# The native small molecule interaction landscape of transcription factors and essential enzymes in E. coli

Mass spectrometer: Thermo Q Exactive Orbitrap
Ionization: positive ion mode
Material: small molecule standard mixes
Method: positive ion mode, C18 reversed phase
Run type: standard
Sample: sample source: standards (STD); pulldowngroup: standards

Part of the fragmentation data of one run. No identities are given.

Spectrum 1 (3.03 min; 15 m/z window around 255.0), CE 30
MAJOR, >20%:
51.941 55.935 72.938 90.948 134.956 150.951 152.966 178.946 196.957 209.892 218.868 219.876 220.885 224.927 227.000 227.971 236.878 240.939

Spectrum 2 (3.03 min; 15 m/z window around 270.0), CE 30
MODERATE, 5-20%:
69.071 180.888 231.076
MAJOR, >20%:
51.941 55.935 57.071 72.938 84.960 90.948 208.883 218.868 219.875 220.885 226.894 230.073 232.070 236.878 264.912

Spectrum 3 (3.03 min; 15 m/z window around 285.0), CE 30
MAJOR, >20%:
51.941 81.070 84.960 89.060 95.086 208.883 218.868 219.872 220.884 226.894 236.878 254.888 264.872 265.000 266.995 274.910 282.882 283.263

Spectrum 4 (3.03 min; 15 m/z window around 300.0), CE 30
MODERATE, 5-20%:
72.938 84.960 224.985 267.997 292.974
MAJOR, >20%:
51.941 119.049 193.049 208.883 218.868 219.872 226.893 236.877 240.979 248.984 254.888 266.995 268.904

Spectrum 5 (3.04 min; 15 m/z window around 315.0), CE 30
MAJOR, >20%:
51.941 72.938 84.081 84.960 86.097 93.037 150.951 178.946 196.956 208.883 218.867 226.893 236.878 256.091 266.995 300.956 310.985 313.148

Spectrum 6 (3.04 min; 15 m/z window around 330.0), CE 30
MODERATE, 5-20%:
51.941 89.060 93.037 98.985 102.092 136.062 150.951 183.099 226.122 226.894 266.995 310.984 329.241
MAJOR, >20%:
72.081 147.149 167.073 182.096 328.238

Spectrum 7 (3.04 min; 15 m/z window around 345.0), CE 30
MODERATE, 5-20%:
51.941 57.071 61.011 79.022 83.086 86.097 180.081 330.326 343.338
MAJOR, >20%:
58.066 75.027 77.042 91.058 93.037 105.073 249.102 329.323 342.264

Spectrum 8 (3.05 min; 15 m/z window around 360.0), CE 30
MAJOR, >20%:
51.941 58.066 72.081 72.938 84.960 86.097 90.948 136.062 146.973 180.888 186.928 226.894 236.877 254.888 300.957 308.808 336.807 347.079

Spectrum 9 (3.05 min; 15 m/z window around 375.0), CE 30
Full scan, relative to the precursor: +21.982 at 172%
MAJOR, >20%:
51.941 70.066 72.081 72.938 84.081 86.097 89.060 90.948 93.071 124.970 133.086 178.946 196.957 226.894 236.878 254.889 264.873 365.891

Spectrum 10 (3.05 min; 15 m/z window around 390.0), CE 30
MODERATE, 5-20%:
51.941 57.071 69.071 70.066 71.086 72.938 84.081 84.960 86.097 90.948 124.969 167.033 193.050 208.883 217.071 226.893 354.817
MAJOR, >20%:
149.023

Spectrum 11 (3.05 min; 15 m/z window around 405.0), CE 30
MINOR, <5%:
70.066 72.938 84.081 86.097 91.055 97.065 112.113 208.884 224.926 226.894 254.887 336.801 404.154
MODERATE, 5-20%:
51.941 72.081 124.970 192.121
MAJOR, >20%:
191.118

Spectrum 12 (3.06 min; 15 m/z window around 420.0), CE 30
MODERATE, 5-20%:
51.941 70.066 72.082 72.090 72.938 84.081 86.097 91.054 121.029 150.027 153.055 182.165 372.885
MAJOR, >20%:
57.071 71.086 85.102 127.148 149.023
